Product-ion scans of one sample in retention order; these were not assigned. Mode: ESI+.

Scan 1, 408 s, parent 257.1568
{81.070, 9%} {135.118, 9%} {138.060, 9%} {171.087, 17%} {177.087, 14%} {191.103, 9%} {197.102, 9%} {216.131, 16%} {225.135, 74%} {233.137, 15%} {234.142, 100%} {237.144, 27%} {243.150, 19%} {246.151, 34%}.

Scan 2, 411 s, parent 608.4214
{203.111, 8%} {357.281, 90%} {358.284, 26%} {395.229, 19%} {413.240, 34%} {414.238, 11%} {429.232, 7%} {431.247, 53%} {432.251, 15%} {449.261, 73%} {450.259, 16%} {467.267, 19%} {599.416, 10%} {608.421, 100%}.

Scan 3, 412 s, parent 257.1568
{107.089, 23%} {164.080, 26%} {170.082, 22%} {177.088, 14%} {207.124, 19%} {216.126, 22%} {225.135, 83%} {234.138, 100%} {237.148, 21%} {239.151, 25%} {243.150, 26%} {246.151, 86%} {248.142, 14%} {255.157, 26%}.

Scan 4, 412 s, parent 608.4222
{247.169, 7%} {357.282, 100%} {358.282, 27%} {395.228, 12%} {413.239, 32%} {414.242, 12%} {431.249, 46%} {447.245, 7%} {449.260, 58%} {450.261, 14%} {467.272, 21%} {599.416, 12%} {599.920, 8%} {608.422, 89%}.

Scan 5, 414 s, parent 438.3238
{81.071, 7%} {85.027, 7%} {95.085, 5%} {109.102, 6%} {135.116, 7%} {144.104, 6%} {217.199, 9%} {299.260, 82%} {300.265, 14%} {357.276, 8%} {385.318, 5%} {422.274, 10%} {436.258, 5%} {438.324, 100%}.

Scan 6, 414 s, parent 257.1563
{147.057, 10%} {164.078, 10%} {171.086, 14%} {197.105, 10%} {216.128, 18%} {224.130, 10%} {225.136, 75%} {233.132, 17%} {234.140, 80%} {237.142, 14%} {245.843, 10%} {246.150, 100%} {253.117, 10%} {255.151, 10%}.

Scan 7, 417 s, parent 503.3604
{85.028, 3%} {126.103, 6%} {144.103, 3%} {162.109, 3%} {170.096, 20%} {178.097, 3%} {197.140, 8%} {224.104, 4%} {241.132, 17%} {467.263, 3%} {483.288, 3%} {501.296, 3%} {501.369, 16%} {503.361, 100%}.

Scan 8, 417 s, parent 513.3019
{162.115, 100%} {163.116, 6%} {306.195, 2%} {339.288, 3%} {352.194, 4%} {353.199, 2%} {449.255, 2%} {454.225, 16%} {455.231, 6%} {457.230, 2%} {513.304, 40%}.

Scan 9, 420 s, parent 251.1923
{85.030, 35%} {94.073, 33%} {107.087, 41%} {127.022, 33%} {128.025, 41%} {144.102, 72%} {162.116, 100%} {191.073, 43%} {198.114, 35%} {207.113, 44%} {215.145, 36%} {222.157, 40%} {241.129, 41%} {243.182, 96%}.

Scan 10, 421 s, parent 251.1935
{105.046, 41%} {109.104, 51%} {133.033, 46%} {139.967, 41%} {162.129, 70%} {163.121, 51%} {170.101, 67%} {172.035, 46%} {211.103, 43%} {215.149, 86%} {230.137, 75%} {243.180, 100%} {243.788, 65%} {251.191, 49%}.

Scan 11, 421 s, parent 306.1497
{200.087, 12%} {209.113, 13%} {216.118, 13%} {223.126, 19%} {246.126, 29%} {253.139, 28%} {255.093, 14%} {258.129, 31%} {265.136, 12%} {265.160, 12%} {276.139, 100%} {288.135, 28%} {291.279, 25%} {306.151, 91%}.

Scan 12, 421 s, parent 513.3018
{105.068, 3%} {116.072, 4%} {131.087, 4%} {162.114, 100%} {184.080, 4%} {213.163, 6%} {454.225, 22%} {455.233, 6%} {457.227, 5%} {494.292, 4%} {510.317, 7%} {511.340, 5%} {511.374, 6%} {513.300, 60%}.

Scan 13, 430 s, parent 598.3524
{162.114, 100%} {163.118, 9%} {184.075, 2%} {300.303, 3%} {325.276, 2%} {476.325, 2%} {539.276, 12%} {540.272, 2%} {595.421, 3%} {596.337, 2%} {598.353, 43%}.

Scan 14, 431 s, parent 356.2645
{81.070, 19%} {95.084, 18%} {147.117, 17%} {149.131, 19%} {159.120, 14%} {171.119, 21%} {284.189, 18%} {305.251, 19%} {321.225, 15%} {339.236, 100%} {340.243, 32%} {354.265, 19%} {354.320, 42%} {356.262, 79%}.

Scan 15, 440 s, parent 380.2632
{85.028, 25%} {91.056, 31%} {121.097, 22%} {167.084, 29%} {243.220, 19%} {296.295, 27%} {303.215, 26%} {341.208, 29%} {363.237, 83%} {363.301, 46%} {365.239, 34%} {366.273, 34%} {378.262, 33%} {380.267, 100%}.

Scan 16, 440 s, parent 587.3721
{85.029, 7%} {104.109, 7%} {130.050, 6%} {158.082, 6%} {176.098, 4%} {300.296, 5%} {313.275, 21%} {314.277, 6%} {365.270, 7%} {520.310, 5%} {531.249, 14%} {532.303, 7%} {585.372, 5%} {587.372, 100%}.

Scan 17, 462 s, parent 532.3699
{81.070, 7%} {121.106, 2%} {149.137, 1%} {155.083, 2%} {201.071, 16%} {202.077, 2%} {218.101, 1%} {221.066, 2%} {226.128, 2%} {259.115, 2%} {260.120, 5%} {261.120, 2%} {529.314, 2%} {532.368, 100%}.

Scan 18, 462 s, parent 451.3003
{76.021, 13%} {81.070, 25%} {95.086, 17%} {109.101, 17%} {121.104, 10%} {135.116, 7%} {144.013, 8%} {162.024, 48%} {179.050, 100%} {181.046, 7%} {313.274, 8%} {448.341, 36%} {449.344, 32%} {451.300, 29%}.

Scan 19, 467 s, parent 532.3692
{135.120, 2%} {137.134, 2%} {149.135, 2%} {155.084, 2%} {156.051, 2%} {201.071, 15%} {213.123, 3%} {226.132, 3%} {258.105, 2%} {260.121, 9%} {389.306, 4%} {390.308, 3%} {529.330, 2%} {532.370, 100%}.

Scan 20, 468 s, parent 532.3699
{81.070, 3%} {121.104, 1%} {184.074, 1%} {201.071, 15%} {218.095, 2%} {226.134, 3%} {243.089, 2%} {260.120, 5%} {389.309, 4%} {524.247, 2%} {529.251, 2%} {529.351, 2%} {530.329, 3%} {532.370, 100%}.

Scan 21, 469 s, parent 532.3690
{81.071, 3%} {95.087, 2%} {137.132, 2%} {155.084, 3%} {189.166, 2%} {201.072, 9%} {213.124, 3%} {259.106, 2%} {260.116, 2%} {388.294, 2%} {389.307, 6%} {529.297, 7%} {530.312, 4%} {532.367, 100%}.

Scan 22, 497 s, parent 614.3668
{140.073, 17%} {158.082, 36%} {176.094, 34%} {220.040, 10%} {294.071, 7%} {313.154, 15%} {341.307, 94%} {342.307, 18%} {543.328, 8%} {560.330, 44%} {561.337, 17%} {578.341, 14%} {611.282, 9%} {614.365, 100%}.

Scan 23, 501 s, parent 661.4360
{183.154, 3%} {184.077, 3%} {229.157, 100%} {230.161, 13%} {389.190, 7%} {390.188, 2%} {658.400, 2%} {658.475, 2%} {661.435, 34%}.

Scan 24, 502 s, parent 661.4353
{161.132, 2%} {229.157, 100%} {230.161, 11%} {371.176, 2%} {389.187, 5%} {390.186, 2%} {661.435, 30%}.

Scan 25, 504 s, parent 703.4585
{139.086, 1%} {157.102, 2%} {171.125, 1%} {184.076, 5%} {184.103, 1%} {199.123, 15%} {233.099, 12%} {234.104, 2%} {235.089, 1%} {397.226, 2%} {505.342, 4%} {543.347, 2%} {700.408, 2%} {703.459, 100%}.

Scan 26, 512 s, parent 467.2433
{85.028, 5%} {109.102, 2%} {136.044, 3%} {144.104, 3%} {149.095, 5%} {149.133, 3%} {187.150, 2%} {193.067, 6%} {265.255, 2%} {283.175, 2%} {339.225, 2%} {464.334, 2%} {465.351, 2%} {467.242, 100%}.

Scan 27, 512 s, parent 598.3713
{135.118, 3%} {139.113, 3%} {153.129, 3%} {158.084, 3%} {163.151, 3%} {167.146, 3%} {185.155, 3%} {247.245, 11%} {265.255, 24%} {266.259, 3%} {283.266, 100%} {284.269, 14%} {544.339, 4%} {598.375, 4%}.

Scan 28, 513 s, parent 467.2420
{81.069, 2%} {85.029, 4%} {136.045, 3%} {149.100, 3%} {193.067, 10%} {283.178, 4%} {425.305, 13%} {426.310, 2%} {450.339, 4%} {451.353, 4%} {464.414, 5%} {465.317, 3%} {465.349, 4%} {467.242, 100%}.

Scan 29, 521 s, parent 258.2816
{85.106, 5%} {87.043, 4%} {156.039, 9%} {157.102, 5%} {159.010, 6%} {207.134, 6%} {215.147, 4%} {216.205, 5%} {229.145, 7%} {239.135, 5%} {243.106, 6%} {250.123, 5%} {256.304, 4%} {258.281, 100%}.

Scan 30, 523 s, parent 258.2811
{83.919, 5%} {84.084, 13%} {95.086, 4%} {123.081, 6%} {128.947, 7%} {161.106, 4%} {161.138, 6%} {168.973, 4%} {178.129, 4%} {209.091, 4%} {214.118, 8%} {233.075, 4%} {245.072, 5%} {258.285, 100%}.

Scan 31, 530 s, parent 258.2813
{121.098, 6%} {135.971, 7%} {137.127, 6%} {154.023, 8%} {160.044, 6%} {173.093, 7%} {202.142, 7%} {218.994, 6%} {223.054, 6%} {224.136, 13%} {243.123, 8%} {249.729, 6%} {250.128, 7%} {258.281, 100%}.

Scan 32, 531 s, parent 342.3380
{123.119, 4%} {163.150, 2%} {181.108, 2%} {187.126, 3%} {249.262, 2%} {258.172, 6%} {283.266, 100%} {284.269, 22%} {324.326, 6%} {339.366, 2%} {340.289, 44%} {340.343, 4%} {340.791, 17%} {342.338, 67%}.

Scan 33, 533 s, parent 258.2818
{82.976, 9%} {85.098, 10%} {99.116, 7%} {131.002, 6%} {149.014, 6%} {167.029, 7%} {169.107, 5%} {215.135, 10%} {228.974, 3%} {239.236, 5%} {255.167, 8%} {258.281, 100%}.

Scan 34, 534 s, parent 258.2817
{83.086, 6%} {84.083, 7%} {85.101, 7%} {99.049, 7%} {118.065, 7%} {120.017, 5%} {129.136, 5%} {130.077, 5%} {187.117, 8%} {192.115, 7%} {215.143, 7%} {223.032, 6%} {237.145, 9%} {258.282, 100%}.

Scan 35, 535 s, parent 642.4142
{122.061, 17%} {158.083, 7%} {161.135, 6%} {176.096, 6%} {220.040, 100%} {221.042, 9%} {238.049, 32%} {256.062, 16%} {274.071, 91%} {275.077, 7%} {321.240, 6%} {343.223, 14%} {369.354, 25%} {642.413, 71%}.

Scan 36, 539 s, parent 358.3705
{88.076, 3%} {102.059, 2%} {109.070, 3%} {137.138, 3%} {203.182, 3%} {245.234, 5%} {264.242, 4%} {282.266, 3%} {340.359, 5%} {343.274, 3%} {345.332, 3%} {355.771, 3%} {356.346, 3%} {358.370, 100%}.

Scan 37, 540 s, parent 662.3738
{121.102, 5%} {123.117, 7%} {177.158, 6%} {183.065, 8%} {197.083, 100%} {198.084, 15%} {206.049, 6%} {231.107, 6%} {263.132, 6%} {276.125, 8%} {295.070, 6%} {296.055, 22%} {337.206, 5%} {662.374, 21%}.

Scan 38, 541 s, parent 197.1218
{79.050, 9%} {82.981, 13%} {95.084, 8%} {97.064, 8%} {100.977, 12%} {121.106, 14%} {123.114, 10%} {131.000, 46%} {149.016, 100%} {151.142, 8%} {154.065, 10%} {167.024, 36%} {168.035, 11%} {197.121, 30%}.

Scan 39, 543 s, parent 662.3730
{119.089, 10%} {184.073, 12%} {197.083, 100%} {198.086, 25%} {208.065, 10%} {237.112, 9%} {260.035, 12%} {295.073, 9%} {296.051, 22%} {478.289, 8%} {644.034, 8%} {659.497, 11%} {660.396, 10%} {662.377, 44%}.

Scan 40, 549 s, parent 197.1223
{81.071, 43%} {109.102, 64%} {112.997, 12%} {120.083, 12%} {121.101, 12%} {123.127, 22%} {131.001, 44%} {149.015, 100%} {150.015, 14%} {151.120, 17%} {167.026, 26%} {167.154, 13%} {185.042, 15%} {197.119, 66%}.

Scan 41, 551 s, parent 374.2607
{123.117, 9%} {131.006, 8%} {149.015, 7%} {149.108, 51%} {150.115, 7%} {245.230, 8%} {263.240, 10%} {319.197, 8%} {328.326, 8%} {337.207, 26%} {359.344, 72%} {360.345, 16%} {372.352, 8%} {374.261, 100%}.

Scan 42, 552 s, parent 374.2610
{119.084, 7%} {123.116, 10%} {149.109, 49%} {150.112, 9%} {263.239, 23%} {337.210, 23%} {337.275, 11%} {338.214, 10%} {338.288, 9%} {355.292, 7%} {359.344, 100%} {360.346, 16%} {372.352, 10%} {374.260, 93%}.

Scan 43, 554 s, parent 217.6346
{81.074, 15%} {131.002, 72%} {135.117, 36%} {149.013, 65%} {167.025, 19%} {183.098, 14%} {185.041, 21%} {189.111, 15%} {197.125, 87%} {199.132, 23%} {203.178, 35%} {206.125, 100%} {206.187, 14%} {215.134, 20%}.

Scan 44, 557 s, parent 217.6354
{107.088, 10%} {112.994, 8%} {123.122, 17%} {131.001, 26%} {133.102, 13%} {149.013, 44%} {150.019, 7%} {167.025, 46%} {167.137, 7%} {176.084, 9%} {197.121, 100%} {197.248, 8%} {197.840, 8%} {206.127, 68%}.

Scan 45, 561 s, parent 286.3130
{101.006, 7%} {105.072, 6%} {106.066, 8%} {120.086, 5%} {161.981, 5%} {187.152, 8%} {193.158, 9%} {264.155, 11%} {268.266, 7%} {268.298, 10%} {271.080, 6%} {280.270, 8%} {284.325, 7%} {286.314, 100%}.

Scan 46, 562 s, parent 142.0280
{115.964, 5%} {142.027, 100%}.

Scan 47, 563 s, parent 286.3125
{81.068, 9%} {95.087, 17%} {107.088, 9%} {139.114, 8%} {149.133, 9%} {151.148, 11%} {261.116, 9%} {265.166, 9%} {269.296, 7%} {275.269, 9%} {278.736, 13%} {281.143, 6%} {284.336, 14%} {286.310, 100%}.

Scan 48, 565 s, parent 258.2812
{117.959, 3%} {119.087, 3%} {130.970, 3%} {177.150, 4%} {189.036, 5%} {191.999, 9%} {201.147, 4%} {211.034, 3%} {212.110, 4%} {239.238, 3%} {250.120, 3%} {256.139, 4%} {256.264, 12%} {258.280, 100%}.

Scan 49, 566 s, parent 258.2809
{85.101, 14%} {126.034, 8%} {128.107, 5%} {165.132, 6%} {191.015, 5%} {233.014, 3%} {238.013, 6%} {239.243, 6%} {241.119, 5%} {254.154, 8%} {256.259, 12%} {258.280, 100%}.

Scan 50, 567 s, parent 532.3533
{120.085, 10%} {120.966, 37%} {123.122, 11%} {159.031, 10%} {164.010, 100%} {165.012, 15%} {279.232, 12%} {331.215, 9%} {450.285, 10%} {529.375, 22%} {529.425, 16%} {530.373, 12%} {530.418, 13%} {532.349, 64%}.

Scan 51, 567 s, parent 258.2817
{81.069, 5%} {89.082, 4%} {117.016, 6%} {126.033, 4%} {155.146, 3%} {160.064, 3%} {162.079, 3%} {211.075, 5%} {214.099, 4%} {215.091, 5%} {223.054, 4%} {240.153, 5%} {256.266, 12%} {258.281, 100%}.

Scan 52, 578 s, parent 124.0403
{78.033, 1%} {124.041, 100%}.

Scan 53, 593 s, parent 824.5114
{126.024, 47%} {148.006, 83%} {184.075, 28%} {337.255, 23%} {355.264, 16%} {462.268, 23%} {463.272, 15%} {480.280, 60%} {481.283, 16%} {502.258, 48%} {503.261, 17%} {520.270, 46%} {699.494, 15%} {824.511, 100%}.

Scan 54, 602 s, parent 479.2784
{128.023, 2%} {165.090, 2%} {172.091, 2%} {194.152, 2%} {213.126, 2%} {393.201, 3%} {425.394, 2%} {462.273, 2%} {476.406, 2%} {477.297, 2%} {477.355, 2%} {477.397, 2%} {477.438, 2%} {479.278, 100%}.

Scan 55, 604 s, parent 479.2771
{126.023, 6%} {159.118, 3%} {163.079, 3%} {163.149, 3%} {165.094, 3%} {227.183, 3%} {231.145, 3%} {258.097, 2%} {374.235, 2%} {431.307, 3%} {459.391, 3%} {462.260, 4%} {463.374, 2%} {479.278, 100%}.

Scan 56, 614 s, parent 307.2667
{81.069, 73%} {83.084, 36%} {95.085, 100%} {109.101, 62%} {110.108, 27%} {126.137, 24%} {145.101, 41%} {161.101, 25%} {163.119, 36%} {209.160, 26%} {219.179, 32%} {223.177, 40%} {289.262, 87%} {305.250, 30%}.

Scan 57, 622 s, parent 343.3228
{75.044, 59%} {83.086, 33%} {85.101, 14%} {93.054, 100%} {97.101, 70%} {99.116, 17%} {111.118, 63%} {125.133, 95%} {139.151, 26%} {153.161, 13%} {167.179, 14%} {181.195, 15%} {202.108, 13%} {311.297, 20%}.

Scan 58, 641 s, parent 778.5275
{126.023, 21%} {184.075, 100%} {208.066, 7%} {227.143, 6%} {319.246, 13%} {337.255, 29%} {373.278, 6%} {462.269, 74%} {463.271, 17%} {464.270, 6%} {480.279, 34%} {481.285, 10%} {498.293, 9%} {499.302, 6%}.

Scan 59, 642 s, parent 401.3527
{109.102, 100%} {110.107, 6%} {127.115, 20%} {147.117, 6%} {171.120, 7%} {239.240, 9%} {247.246, 6%} {338.345, 8%} {365.341, 28%} {378.778, 6%} {379.293, 6%} {383.339, 33%} {384.343, 12%} {399.327, 21%}.

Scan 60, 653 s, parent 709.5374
{123.118, 14%} {184.075, 12%} {185.080, 3%} {283.266, 32%} {284.274, 4%} {285.273, 2%} {300.291, 5%} {340.323, 100%} {341.327, 18%} {366.337, 6%} {706.560, 5%} {707.446, 4%} {707.497, 3%} {709.535, 72%}.

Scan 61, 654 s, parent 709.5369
{123.118, 18%} {124.120, 4%} {184.076, 11%} {283.267, 33%} {284.262, 5%} {340.324, 99%} {341.329, 27%} {342.323, 6%} {366.343, 6%} {422.396, 5%} {673.444, 3%} {706.525, 4%} {707.570, 7%} {709.537, 100%}.

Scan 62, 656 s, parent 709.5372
{95.085, 3%} {123.118, 6%} {184.077, 13%} {283.265, 13%} {284.268, 7%} {300.291, 3%} {340.323, 66%} {341.327, 11%} {366.337, 3%} {489.291, 3%} {706.527, 4%} {706.608, 3%} {707.523, 3%} {709.536, 100%}.

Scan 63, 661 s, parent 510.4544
{85.030, 9%} {142.025, 4%} {142.943, 3%} {256.267, 4%} {283.190, 2%} {284.297, 4%} {349.352, 3%} {451.378, 3%} {507.429, 3%} {508.339, 3%} {508.431, 4%} {508.472, 5%} {508.549, 54%} {510.455, 100%}.

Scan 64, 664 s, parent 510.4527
{85.028, 20%} {142.028, 7%} {142.940, 6%} {159.120, 3%} {184.074, 5%} {256.262, 2%} {284.295, 3%} {369.354, 3%} {490.424, 2%} {507.400, 3%} {508.376, 5%} {508.433, 10%} {508.547, 100%} {510.454, 95%}.

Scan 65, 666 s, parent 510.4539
{85.029, 19%} {139.149, 2%} {142.027, 3%} {256.268, 5%} {268.266, 2%} {284.297, 8%} {297.205, 3%} {308.076, 2%} {325.249, 2%} {369.353, 3%} {489.419, 3%} {507.440, 6%} {508.548, 100%} {510.454, 90%}.

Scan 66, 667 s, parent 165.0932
{95.048, 2%} {104.947, 1%} {109.066, 1%} {109.100, 4%} {119.061, 1%} {119.086, 3%} {120.082, 2%} {122.074, 3%} {124.039, 1%} {124.065, 2%} {124.088, 10%} {137.099, 12%} {138.095, 2%} {165.092, 100%}.

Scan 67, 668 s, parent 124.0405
{121.967, 2%} {124.041, 100%}.

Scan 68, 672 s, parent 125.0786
{124.041, 100%} {124.087, 50%} {125.048, 12%} {125.074, 32%} {125.109, 4%}.

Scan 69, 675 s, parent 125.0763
{83.067, 19%} {95.085, 5%} {125.080, 100%}.

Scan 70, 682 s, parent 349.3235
{123.095, 3%} {135.098, 6%} {136.100, 5%} {139.089, 12%} {153.106, 7%} {261.231, 3%} {286.862, 3%} {316.294, 4%} {316.918, 3%} {331.262, 4%} {331.315, 23%} {332.312, 6%} {347.351, 6%} {349.323, 100%}.

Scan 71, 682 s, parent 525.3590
{95.085, 6%} {121.101, 9%} {135.117, 9%} {161.137, 10%} {175.153, 6%} {184.078, 9%} {197.083, 100%} {198.085, 9%} {237.113, 6%} {263.125, 9%} {329.282, 9%} {507.342, 11%} {522.439, 8%} {525.362, 16%}.

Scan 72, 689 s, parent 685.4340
{160.111, 6%} {184.076, 17%} {236.244, 13%} {311.254, 7%} {478.447, 6%} {540.529, 18%} {541.539, 9%} {670.531, 15%} {682.483, 8%} {682.516, 7%} {682.576, 8%} {683.489, 20%} {683.545, 9%} {685.438, 100%}.

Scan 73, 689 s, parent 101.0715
{88.508, 16%} {101.072, 100%}.

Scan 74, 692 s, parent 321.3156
{83.085, 8%} {97.099, 8%} {99.080, 11%} {121.080, 8%} {121.101, 7%} {134.097, 6%} {135.091, 6%} {139.116, 8%} {149.133, 8%} {279.125, 6%} {303.291, 31%} {319.197, 8%} {319.277, 32%} {321.313, 100%}.

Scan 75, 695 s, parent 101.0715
{100.077, 26%} {100.107, 9%} {101.072, 100%} {101.118, 8%}.

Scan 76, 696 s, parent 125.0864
{78.031, 10%} {80.049, 11%} {83.075, 7%} {115.965, 12%} {116.973, 17%} {125.087, 100%}.

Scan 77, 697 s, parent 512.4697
{85.028, 16%} {95.083, 3%} {123.119, 3%} {142.942, 6%} {368.356, 3%} {509.495, 3%} {509.550, 27%} {509.583, 18%} {510.354, 4%} {510.397, 4%} {510.445, 3%} {510.556, 7%} {510.590, 6%} {512.468, 100%}.

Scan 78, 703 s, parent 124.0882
{96.043, 1%} {124.088, 100%}.

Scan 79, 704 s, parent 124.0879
{83.062, 4%} {124.087, 100%}.

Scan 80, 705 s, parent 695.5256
{109.102, 9%} {149.104, 8%} {159.118, 12%} {305.250, 100%} {306.247, 17%} {308.296, 12%} {326.305, 9%} {355.265, 35%} {373.276, 14%} {391.287, 12%} {552.536, 54%} {553.544, 32%} {693.560, 37%} {695.525, 18%}.

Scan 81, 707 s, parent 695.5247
{235.173, 10%} {287.239, 12%} {305.251, 99%} {306.253, 18%} {326.308, 9%} {337.256, 14%} {355.266, 28%} {391.290, 9%} {552.534, 100%} {553.539, 34%} {554.534, 12%} {693.501, 9%} {693.554, 38%} {695.528, 24%}.

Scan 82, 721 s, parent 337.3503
{83.086, 3%} {85.100, 5%} {88.073, 3%} {99.114, 4%} {122.086, 8%} {123.121, 5%} {125.135, 4%} {302.043, 3%} {317.298, 49%} {318.300, 12%} {321.313, 3%} {335.265, 5%} {335.309, 70%} {337.350, 100%}.

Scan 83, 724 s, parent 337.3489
{81.074, 8%} {85.100, 20%} {97.008, 5%} {123.119, 8%} {135.095, 5%} {177.133, 5%} {181.105, 5%} {276.271, 8%} {317.299, 74%} {318.304, 23%} {319.298, 5%} {320.346, 8%} {335.307, 79%} {337.347, 100%}.

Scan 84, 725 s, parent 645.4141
{264.270, 10%} {327.294, 5%} {393.280, 4%} {508.445, 5%} {509.455, 7%} {578.588, 5%} {628.596, 5%} {642.477, 9%} {642.494, 9%} {642.552, 8%} {643.399, 19%} {643.485, 13%} {643.538, 5%} {645.414, 100%}.

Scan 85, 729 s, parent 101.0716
{100.074, 19%} {100.932, 6%} {101.071, 100%}.

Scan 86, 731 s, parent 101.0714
{82.064, 8%} {101.070, 100%}.

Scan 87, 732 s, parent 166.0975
{82.025, 10%} {120.081, 26%} {124.097, 14%} {125.083, 22%} {150.064, 8%} {166.096, 100%}.

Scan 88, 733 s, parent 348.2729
{79.053, 5%} {106.066, 100%} {107.062, 8%} {123.095, 6%} {125.070, 6%} {144.075, 5%} {170.071, 7%} {191.160, 5%} {299.319, 7%} {314.291, 5%} {325.203, 7%} {329.322, 5%} {331.313, 17%} {333.322, 5%}.

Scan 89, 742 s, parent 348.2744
{83.084, 5%} {89.040, 3%} {106.066, 100%} {107.069, 7%} {136.100, 4%} {163.127, 12%} {205.172, 3%} {209.038, 3%} {229.039, 3%} {236.151, 3%} {331.313, 16%} {332.316, 11%} {333.317, 4%} {346.257, 8%}.

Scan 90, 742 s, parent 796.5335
{124.999, 4%} {158.085, 3%} {176.095, 7%} {184.076, 100%} {185.079, 3%} {220.043, 4%} {264.275, 3%} {523.473, 65%} {524.478, 25%} {525.480, 5%} {742.503, 7%} {743.505, 3%} {794.600, 6%} {796.533, 39%}.

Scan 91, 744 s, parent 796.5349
{125.002, 5%} {146.983, 5%} {176.093, 4%} {184.075, 100%} {220.040, 5%} {274.070, 6%} {523.474, 51%} {524.477, 17%} {742.505, 4%} {778.516, 4%} {793.508, 4%} {794.558, 3%} {794.605, 8%} {796.535, 39%}.

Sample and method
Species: Mus musculus
Mass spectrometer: maXis
Preparation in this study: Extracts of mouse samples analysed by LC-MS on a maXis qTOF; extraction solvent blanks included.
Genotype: Cd8a knockout
Model: MUP-uPA
Data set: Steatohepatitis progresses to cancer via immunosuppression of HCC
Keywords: HCC, NAFLD, NASH
